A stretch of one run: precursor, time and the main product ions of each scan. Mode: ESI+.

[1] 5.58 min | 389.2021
<peaks>
70.0376/42
130.9773/50
147.0537/39
176.9896/41
283.2553/61
386.2886/80
389.2018/999
</peaks>

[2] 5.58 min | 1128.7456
<peaks>
227.1608/190
328.1778/143
370.2520/608
441.2659/622
442.2690/133
483.3395/999
484.3429/247
533.3162/151
596.4264/846
597.4291/301
695.4969/525
696.5010/214
759.4893/778
760.4907/296
</peaks>

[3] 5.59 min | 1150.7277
<peaks>
370.2485/6
483.3414/12
583.8418/9
584.3483/7
596.4301/8
597.4311/7
695.4984/8
759.4888/10
760.4935/7
781.4711/37
782.4743/12
832.5084/48
833.5085/18
1150.7263/999
</peaks>

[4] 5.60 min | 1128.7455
<peaks>
227.1607/220
328.1776/156
370.2517/699
371.2554/138
441.2660/613
442.2689/147
483.3397/999
484.3427/249
596.4264/786
597.4298/272
695.4969/442
696.5000/191
759.4890/719
760.4922/298
</peaks>

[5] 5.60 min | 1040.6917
<peaks>
227.1609/227
328.1780/153
356.2353/642
357.2386/135
441.2659/500
469.3236/999
470.3263/263
572.3644/122
582.4103/767
583.4137/267
681.4811/436
682.4838/180
685.4506/786
686.4540/304
</peaks>

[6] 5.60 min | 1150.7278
<peaks>
441.2671/7
483.3389/7
484.3430/7
583.8467/7
596.4275/9
597.4279/7
695.4932/8
759.4875/10
760.4963/8
781.4721/40
782.4787/13
832.5081/45
833.5107/20
1150.7268/999
</peaks>

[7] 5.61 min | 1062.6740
<peaks>
356.2338/8
469.3221/11
582.4108/8
583.4158/6
685.4478/10
686.4536/8
707.4337/47
708.4343/14
818.4930/36
819.4990/15
949.5899/16
950.5958/8
1060.6534/9
1062.6747/999
</peaks>

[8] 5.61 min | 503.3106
<peaks>
136.0565/32
159.1000/45
311.2797/76
389.2389/215
390.2414/88
441.3056/70
442.3139/29
459.3203/80
485.2964/180
486.3046/39
501.2958/54
501.3319/55
503.3098/999
</peaks>

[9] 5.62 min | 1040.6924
<peaks>
227.1608/242
328.1774/157
356.2353/708
357.2390/140
441.2659/508
459.2771/134
469.3237/999
470.3268/262
582.4105/757
583.4138/267
681.4810/433
682.4846/178
685.4507/773
686.4537/304
</peaks>

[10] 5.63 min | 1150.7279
<peaks>
441.2718/7
484.3444/5
760.4888/8
781.4737/34
782.4677/14
832.5097/37
833.5154/27
1150.7258/999
</peaks>

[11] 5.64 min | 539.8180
<peaks>
86.0692/166
362.1927/394
372.7244/187
381.7309/755
382.2331/354
417.7219/515
418.2245/330
426.7292/310
427.2328/131
474.2684/147
483.2739/894
483.7740/690
484.2749/205
539.8160/999
</peaks>

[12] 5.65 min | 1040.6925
<peaks>
227.1610/257
328.1778/159
356.2356/750
357.2391/146
441.2660/497
442.2693/120
469.3234/999
470.3271/262
582.4102/683
583.4130/250
681.4808/365
682.4839/154
685.4505/702
686.4536/268
</peaks>

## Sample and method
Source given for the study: Skin microbe isolates
Instrument: impact HD
Run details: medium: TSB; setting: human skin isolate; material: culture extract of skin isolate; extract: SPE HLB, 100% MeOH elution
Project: Human Skin Microbiome Isolates
